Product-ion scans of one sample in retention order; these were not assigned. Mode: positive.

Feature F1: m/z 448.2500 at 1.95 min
[431.184 100]  [318.145 40]  [430.302 32]  [413.179 27]  [169.012 23]  [99.042 17]  [157.077 17]  [122.999 16]  [115.086 16]  [97.082 15]  [112.987 15]  [371.176 11]  [204.175 10]  [111.106 10]  [397.316 10]  [187.124 10]  [385.155 9]  [301.182 9]

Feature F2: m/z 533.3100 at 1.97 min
[515.289 100]  [524.756 54]  [516.290 41]  [473.383 30]  [403.210 27]  [498.322 21]  [445.322 18]  [475.361 14]  [487.553 12]  [497.311 12]  [489.280 11]  [459.296 11]  [456.047 10]  [343.228 10]  [255.179 10]  [345.337 9]  [457.354 8]  [433.228 7]

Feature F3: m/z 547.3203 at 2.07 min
[529.448 100]  [547.325 75]  [530.381 62]  [417.291 45]  [528.618 42]  [487.147 34]  [512.261 27]  [449.185 26]  [489.261 23]  [503.112 22]  [459.330 18]  [374.326 18]  [303.166 13]  [511.366 13]  [255.076 12]  [123.052 12]  [538.831 12]  [485.320 12]

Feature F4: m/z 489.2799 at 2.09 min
[480.849 100]  [471.345 86]  [472.306 68]  [454.324 22]  [359.174 21]  [453.284 18]  [431.288 17]  [429.091 15]  [401.302 14]  [415.320 12]  [412.336 10]  [425.228 10]  [427.350 9]  [413.314 9]  [411.251 8]  [445.515 8]  [443.423 7]  [305.361 7]

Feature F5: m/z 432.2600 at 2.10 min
[415.190 100]  [414.443 15]  [397.226 14]  [381.260 6]  [113.116 5]  [355.155 5]  [157.091 5]  [123.069 5]  [127.104 4]  [99.012 4]  [302.216 4]  [387.191 4]

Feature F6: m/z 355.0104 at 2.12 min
[309.011 100]  [337.182 82]  [294.986 64]  [292.994 51]  [247.162 18]  [311.137 16]  [336.396 10]  [239.059 6]  [265.095 5]

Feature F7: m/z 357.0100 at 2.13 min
[357.008 100]  [296.987 18]  [311.002 15]  [247.092 11]  [267.012 3]  [252.997 2]  [143.081 2]  [313.018 2]  [338.997 2]  [295.009 1]  [310.009 1]  [295.993 1]  [240.997 1]

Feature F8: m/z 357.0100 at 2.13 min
[311.009 100]  [339.058 70]  [296.998 48]  [295.107 41]  [247.223 14]  [313.125 13]  [310.125 10]  [338.043 8]  [241.075 7]  [340.241 5]  [312.030 5]  [267.184 4]

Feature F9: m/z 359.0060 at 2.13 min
[313.028 100]  [341.075 65]  [299.012 46]  [297.053 33]  [340.252 18]  [312.199 16]  [298.076 15]  [315.145 12]  [247.177 10]  [296.037 10]  [342.231 8]  [339.172 8]  [314.174 5]

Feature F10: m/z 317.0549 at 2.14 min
[299.179 100]  [271.069 63]  [289.117 50]  [300.284 41]  [257.173 11]  [240.162 8]  [272.166 7]  [281.303 7]  [275.281 6]  [282.303 6]  [239.230 6]  [101.124 6]  [298.211 5]  [209.144 5]  [227.128 5]  [139.186 4]  [221.138 4]  [113.150 4]

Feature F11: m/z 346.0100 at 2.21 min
[258.029 100]  [302.018 71]  [112.099 25]  [243.006 18]  [214.039 11]  [186.045 9]  [212.024 9]  [229.998 8]  [199.016 5]  [186.008 5]

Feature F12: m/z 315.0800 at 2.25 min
[297.211 100]  [269.187 44]  [298.159 33]  [257.129 20]  [255.169 17]  [279.255 14]  [181.202 13]  [296.223 12]  [187.183 12]  [183.211 10]  [287.166 9]  [271.121 8]  [182.103 8]  [273.131 7]  [123.145 6]  [227.232 6]  [251.156 6]  [171.122 6]

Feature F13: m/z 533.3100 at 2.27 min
[515.353 100]  [516.239 66]  [403.307 32]  [498.288 31]  [524.810 30]  [473.334 24]  [514.691 20]  [497.208 17]  [470.330 15]  [475.386 15]  [445.374 13]  [489.377 13]  [343.176 12]  [457.335 11]  [456.286 10]  [471.472 9]  [271.115 8]  [522.109 8]

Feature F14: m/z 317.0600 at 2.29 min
[299.077 100]  [271.099 38]  [288.977 38]  [300.035 24]  [298.170 10]  [257.219 9]  [281.204 9]  [282.182 7]  [163.098 7]  [182.954 7]  [171.030 7]  [256.192 6]  [259.189 6]  [101.110 5]  [285.296 5]  [227.157 5]  [255.144 5]  [205.092 4]

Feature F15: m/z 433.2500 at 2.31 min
[416.299 100]  [415.244 81]  [433.248 24]  [398.242 13]  [387.306 11]  [375.356 9]  [388.258 7]  [401.279 7]  [373.196 7]  [389.277 6]  [370.277 6]  [397.252 6]  [356.138 6]  [369.289 5]  [303.272 5]  [391.366 5]  [345.244 4]  [405.335 4]

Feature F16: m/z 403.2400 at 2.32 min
[386.205 100]  [385.254 50]  [343.084 11]  [357.273 9]  [384.237 9]  [329.167 8]  [283.251 7]  [358.283 7]  [367.276 5]  [340.227 5]  [341.326 5]  [197.166 4]

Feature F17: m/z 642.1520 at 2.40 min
[624.404 100]  [625.413 97]  [623.497 55]  [607.350 48]  [613.196 36]  [614.167 32]  [553.311 32]  [615.233 28]  [581.293 27]  [569.259 26]  [583.331 23]  [582.313 22]  [610.348 21]  [511.315 21]  [579.431 20]  [598.370 19]  [512.346 19]

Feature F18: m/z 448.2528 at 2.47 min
[431.238 100]  [430.388 46]  [318.202 38]  [413.230 34]  [169.121 32]  [113.043 16]  [99.090 16]  [141.052 16]  [115.084 16]  [123.074 16]  [429.289 15]  [97.043 15]  [395.250 14]  [157.139 13]  [397.266 13]  [109.045 13]  [204.179 11]  [371.111 11]

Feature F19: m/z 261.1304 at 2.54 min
[261.133 100]  [243.191 39]  [228.990 21]  [183.188 15]  [215.178 14]  [201.241 6]  [203.200 6]  [219.276 5]  [147.024 5]  [225.261 5]  [217.256 5]  [233.168 4]  [175.172 3]  [117.153 3]  [244.101 3]  [173.164 3]  [109.119 2]  [149.116 2]

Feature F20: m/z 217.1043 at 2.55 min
[199.018 100]  [173.098 89]  [189.219 39]  [175.138 33]  [157.116 26]  [155.065 24]  [159.160 22]  [123.142 13]  [147.111 11]  [121.127 9]  [176.010 8]  [185.060 8]  [171.099 8]  [134.995 7]  [109.089 6]  [130.101 5]  [200.196 5]  [83.098 5]

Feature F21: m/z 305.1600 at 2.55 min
[287.179 100]  [259.154 80]  [245.140 50]  [191.068 28]  [273.039 23]  [223.060 22]  [261.179 20]  [247.170 17]  [288.248 17]  [205.221 17]  [269.176 16]  [263.207 11]  [123.133 11]  [165.153 10]  [227.089 9]  [133.057 7]  [179.130 7]  [215.206 7]

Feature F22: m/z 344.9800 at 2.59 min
[262.981 100]  [104.992 64]  [180.978 7]

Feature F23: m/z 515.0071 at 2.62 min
[186.995 100]  [268.998 50]  [104.992 31]

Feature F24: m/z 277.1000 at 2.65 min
[123.041 100]  [259.114 87]  [195.000 47]  [189.088 42]  [245.099 41]  [128.954 30]  [165.052 29]  [213.011 28]

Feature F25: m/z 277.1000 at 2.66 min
[259.142 100]  [123.016 41]  [231.048 31]  [195.018 30]  [219.187 21]  [177.086 19]  [217.186 19]  [146.992 15]  [163.095 13]  [189.177 12]  [245.137 10]  [165.083 10]  [249.210 9]  [260.177 9]  [235.213 8]  [233.149 7]  [213.070 6]  [241.204 6]

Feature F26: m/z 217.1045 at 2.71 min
[173.100 100]  [199.059 47]  [189.144 32]  [155.187 30]  [159.104 16]  [157.163 13]  [198.172 13]  [171.079 12]  [199.946 9]  [105.009 9]  [125.168 8]  [122.982 7]  [158.194 6]  [167.138 6]  [164.103 5]  [194.194 5]

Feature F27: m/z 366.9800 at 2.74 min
[203.029 100]  [202.969 100]  [202.886 93]  [284.888 91]  [123.041 90]  [237.109 61]  [120.966 54]  [186.995 44]  [285.070 37]  [104.992 37]  [137.057 34]  [265.140 34]  [307.151 33]  [253.101 32]  [279.156 28]  [285.106 27]  [186.912 26]  [193.082 26]

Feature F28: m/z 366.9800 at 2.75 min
[284.943 100]  [237.104 15]  [307.162 14]  [349.228 10]  [202.948 8]  [268.949 7]  [253.105 7]  [279.127 6]  [265.165 6]  [123.056 5]  [293.151 5]  [309.152 4]  [137.000 4]

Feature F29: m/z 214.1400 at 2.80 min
[196.185 100]  [197.163 91]  [185.206 60]  [182.173 26]  [168.219 25]  [170.178 21]  [186.189 15]  [172.184 13]  [126.169 13]  [123.081 11]  [132.019 7]  [182.904 7]  [139.110 5]  [90.091 5]  [171.161 5]  [155.126 4]  [144.069 4]

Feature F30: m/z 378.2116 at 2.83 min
[99.044 100]  [113.059 91]  [359.263 70]  [101.060 64]  [128.953 60]  [318.138 59]  [360.257 57]  [246.116 50]  [95.086 49]  [344.262 46]  [92.003 44]  [370.296 41]  [121.105 40]  [318.165 39]  [96.888 38]

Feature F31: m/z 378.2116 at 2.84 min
[360.336 100]  [361.294 82]  [157.105 45]  [289.223 45]  [318.159 41]  [115.146 37]  [101.058 36]  [141.087 34]  [290.294 32]  [296.020 32]  [248.235 29]  [113.025 28]  [343.309 24]  [95.089 23]  [264.160 18]  [334.367 18]  [111.056 18]  [320.087 16]

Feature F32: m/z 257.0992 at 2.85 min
[239.105 100]  [159.102 65]  [175.013 34]  [240.199 24]  [211.184 20]  [197.106 18]  [139.156 15]  [215.255 13]  [167.163 12]  [221.196 12]  [225.140 11]  [229.199 10]  [183.155 10]  [213.100 8]  [199.101 7]  [193.169 7]  [131.093 5]  [123.130 5]

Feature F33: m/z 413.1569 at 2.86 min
[283.122 100]  [325.168 71]  [395.239 68]  [339.235 60]  [331.094 44]  [223.043 43]  [225.016 34]  [209.047 34]  [281.143 33]  [353.263 32]  [267.190 30]  [253.173 30]  [355.186 28]  [313.192 23]  [299.149 20]  [123.072 18]  [195.100 17]  [181.096 16]

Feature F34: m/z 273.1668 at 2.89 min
[255.187 100]  [256.304 50]  [227.206 27]  [213.151 16]  [245.303 14]  [215.137 11]  [231.105 10]  [191.105 10]  [229.246 9]  [171.142 7]  [241.165 6]  [175.133 6]  [147.146 6]

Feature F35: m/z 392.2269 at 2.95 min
[375.212 100]  [374.264 45]  [357.265 28]  [157.049 26]  [113.135 24]  [99.100 22]  [97.108 18]  [341.212 12]  [373.231 12]  [123.135 12]  [111.114 11]  [171.118 10]  [329.101 9]  [109.103 9]  [101.056 9]  [332.352 9]  [262.272 9]  [141.143 8]

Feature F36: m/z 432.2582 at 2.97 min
[416.319 100]  [415.280 93]  [375.338 16]  [373.185 16]  [387.399 15]  [303.236 13]  [319.287 12]  [398.209 11]  [345.316 11]  [414.403 10]  [397.344 10]  [333.280 8]  [313.155 8]  [263.220 8]  [123.109 7]  [389.277 7]  [113.146 7]  [329.086 6]

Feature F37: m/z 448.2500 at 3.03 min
[431.251 100]  [318.282 39]  [413.234 38]  [430.366 34]  [169.075 29]  [123.152 18]  [99.016 18]  [429.492 17]  [115.111 16]  [371.257 16]  [113.122 14]  [141.155 13]  [109.050 12]  [157.149 11]  [397.302 10]  [111.078 10]  [403.346 10]  [388.337 8]

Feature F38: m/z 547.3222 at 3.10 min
[529.148 100]  [274.083 40]  [123.041 17]  [197.078 13]  [181.084 11]  [123.079 8]  [528.504 8]  [99.044 8]  [97.064 7]  [137.057 7]  [95.085 7]  [113.059 6]  [269.133 6]  [169.085 6]  [195.100 6]  [511.139 5]  [255.121 5]  [109.064 5]

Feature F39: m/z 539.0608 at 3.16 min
[505.128 100]  [495.125 79]  [521.308 27]  [394.142 23]  [392.134 18]  [467.157 18]  [493.272 16]  [479.330 13]  [409.336 12]  [352.086 12]  [520.491 11]  [449.160 11]  [437.941 9]  [461.126 9]  [351.181 8]  [481.395 7]  [451.336 7]  [295.195 7]

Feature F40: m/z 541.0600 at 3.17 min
[541.057 100]  [396.038 43]  [497.067 24]  [507.070 24]  [463.080 8]  [451.080 8]  [495.070 7]  [394.016 6]  [395.044 5]  [469.037 4]  [370.022 3]  [283.008 3]  [146.027 3]  [496.073 3]  [243.098 3]  [354.009 3]  [123.041 3]  [394.052 3]

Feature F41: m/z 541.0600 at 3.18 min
[507.084 100]  [497.076 90]  [523.312 54]  [495.123 28]  [522.404 24]  [483.308 24]  [411.198 23]  [396.059 22]  [451.206 19]  [481.306 19]  [394.059 18]  [506.215 18]  [505.234 18]  [469.131 16]  [465.357 15]  [496.179 14]  [353.139 14]  [354.024 13]

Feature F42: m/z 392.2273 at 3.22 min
[375.182 100]  [374.309 63]  [357.249 48]  [113.121 32]  [99.051 31]  [392.230 30]  [157.136 28]  [97.092 22]  [329.230 20]  [373.413 17]  [111.136 14]  [123.068 13]  [204.187 12]  [149.046 12]  [127.135 11]  [341.223 11]  [356.436 11]  [332.188 11]

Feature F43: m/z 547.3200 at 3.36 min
[529.354 100]  [530.301 76]  [417.213 49]  [528.646 43]  [512.282 28]  [489.357 21]  [487.261 20]  [357.417 14]  [503.329 12]  [511.228 12]  [459.113 9]  [449.126 9]  [343.113 9]  [515.267 8]  [431.166 8]  [447.326 8]  [433.375 8]  [471.340 8]

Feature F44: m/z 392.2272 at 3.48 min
[375.189 100]  [374.303 79]  [357.188 36]  [113.048 36]  [157.164 28]  [99.048 25]  [97.066 25]  [373.194 18]  [329.147 14]  [115.086 14]  [262.204 14]  [280.202 13]  [149.018 12]  [332.198 11]  [111.075 11]  [356.300 10]  [123.061 10]  [101.068 10]

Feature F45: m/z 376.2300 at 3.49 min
[359.183 100]  [157.052 51]  [341.133 44]  [99.034 38]  [358.394 20]  [97.096 12]  [113.095 11]  [123.035 10]  [299.126 8]  [111.115 8]  [331.253 7]  [141.109 6]  [357.343 6]  [171.127 6]  [115.060 6]  [125.148 6]  [246.215 5]  [109.066 5]

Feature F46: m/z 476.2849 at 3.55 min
[459.327 100]  [460.302 56]  [417.372 15]  [419.333 13]  [347.182 12]  [441.285 10]  [416.703 9]  [442.309 9]  [443.287 8]  [431.306 8]  [389.213 8]  [377.324 7]  [433.385 6]  [123.027 6]  [403.261 6]  [289.203 5]  [346.270 5]  [415.270 5]

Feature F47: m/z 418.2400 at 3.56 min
[401.283 100]  [383.171 34]  [400.400 26]  [341.221 16]  [99.112 13]  [373.222 11]  [157.150 10]  [123.140 10]  [355.108 8]  [97.114 8]  [113.022 7]  [111.091 6]  [297.306 6]  [101.124 5]  [358.236 5]  [288.182 5]  [169.157 5]  [399.383 4]

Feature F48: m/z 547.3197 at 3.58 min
[529.202 100]  [547.324 73]  [530.284 61]  [417.242 49]  [512.302 22]  [489.255 17]  [487.327 16]  [459.349 12]  [501.291 9]  [343.184 9]  [511.379 8]  [357.152 7]  [449.183 7]  [503.389 7]  [415.269 7]  [515.372 6]  [431.263 6]  [473.383 6]

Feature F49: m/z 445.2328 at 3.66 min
[427.235 100]  [428.190 79]  [429.113 48]  [436.707 35]  [387.292 26]  [385.188 20]  [426.420 18]  [409.287 18]  [410.216 15]  [381.301 12]  [333.166 12]  [401.244 11]  [313.248 11]  [382.201 9]  [399.293 9]  [347.059 9]  [357.253 8]  [329.180 7]

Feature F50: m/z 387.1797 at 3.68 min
[105.043 100]  [281.091 35]  [127.076 16]  [369.238 15]  [263.098 13]  [265.211 8]  [119.004 7]  [370.194 6]  [233.080 6]  [255.088 6]  [97.055 5]  [245.161 4]

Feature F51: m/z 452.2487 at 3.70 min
[434.329 100]  [435.260 51]  [433.311 30]  [392.234 28]  [113.057 23]  [99.072 20]  [123.114 18]  [322.220 18]  [416.338 16]  [157.147 16]  [394.263 15]  [417.203 14]  [401.311 12]  [363.352 12]  [141.088 12]  [396.199 10]  [393.336 10]  [137.056 10]

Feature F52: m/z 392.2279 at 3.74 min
[375.174 100]  [374.313 68]  [357.226 41]  [99.016 30]  [113.128 29]  [157.115 29]  [97.098 27]  [329.183 21]  [123.113 19]  [115.124 17]  [100.960 17]  [149.087 15]  [109.053 15]  [111.129 14]  [171.130 14]  [356.402 14]  [262.146 14]  [332.237 14]

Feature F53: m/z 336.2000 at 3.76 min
[318.344 100]  [319.253 27]  [278.031 13]  [300.278 11]  [113.105 9]  [276.196 8]  [97.130 8]  [317.356 8]  [99.112 7]  [290.274 6]  [262.258 6]  [123.142 6]  [301.256 6]  [215.262 6]  [247.233 5]  [157.089 5]  [258.292 5]  [232.198 5]

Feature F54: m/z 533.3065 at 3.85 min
[515.409 100]  [516.405 56]  [524.845 55]  [473.354 29]  [498.449 26]  [388.190 21]  [403.308 20]  [497.478 19]  [318.299 16]  [514.467 16]  [521.932 14]  [343.278 13]  [489.260 11]  [435.151 11]  [475.364 11]  [457.156 11]  [255.052 11]  [445.302 10]

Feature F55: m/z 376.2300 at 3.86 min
[359.186 100]  [341.075 48]  [157.075 46]  [99.048 35]  [358.351 25]  [113.040 9]  [299.183 8]  [169.086 8]  [111.125 8]  [123.050 7]  [301.048 6]  [115.045 6]  [125.027 6]  [331.270 6]  [357.327 5]  [316.241 5]  [246.134 5]  [313.374 4]

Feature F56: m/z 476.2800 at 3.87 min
[459.244 100]  [443.232 31]  [458.264 19]  [441.249 18]  [346.199 10]  [399.284 8]  [457.277 8]  [157.015 7]  [113.050 6]  [123.151 6]  [413.290 5]  [215.210 4]  [169.044 4]  [416.335 4]

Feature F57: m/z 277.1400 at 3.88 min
[203.071 100]  [149.070 92]  [205.068 41]  [259.231 22]  [165.149 13]  [221.095 11]

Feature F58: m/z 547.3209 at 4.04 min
[529.277 100]  [530.383 60]  [417.207 58]  [418.300 17]  [487.258 7]  [489.313 6]  [459.395 5]  [265.179 5]  [277.245 4]  [483.331 4]  [512.345 4]

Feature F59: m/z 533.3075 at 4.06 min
[515.408 100]  [516.399 52]  [473.224 41]  [524.925 38]  [497.415 24]  [498.434 21]  [475.212 19]  [403.208 18]  [343.265 14]  [388.113 14]  [445.311 14]  [456.366 12]  [487.411 12]  [435.242 11]  [521.980 10]  [489.327 10]  [318.293 9]  [488.331 9]

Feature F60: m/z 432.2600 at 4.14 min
[415.247 100]  [414.399 22]  [397.207 14]  [396.390 12]  [413.326 8]  [302.264 7]  [99.048 7]  [381.144 6]  [113.070 6]  [157.134 6]  [127.093 6]  [355.242 6]  [97.041 5]  [395.424 5]  [171.197 4]  [387.189 4]  [369.257 4]

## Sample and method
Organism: Homo sapiens
Mass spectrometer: LTQ Velos ETD
Sample: method: LC-MS/MS lipidomics positive mode; clinical group: reference population, no known metabolic disease; material: blood plasma
Study: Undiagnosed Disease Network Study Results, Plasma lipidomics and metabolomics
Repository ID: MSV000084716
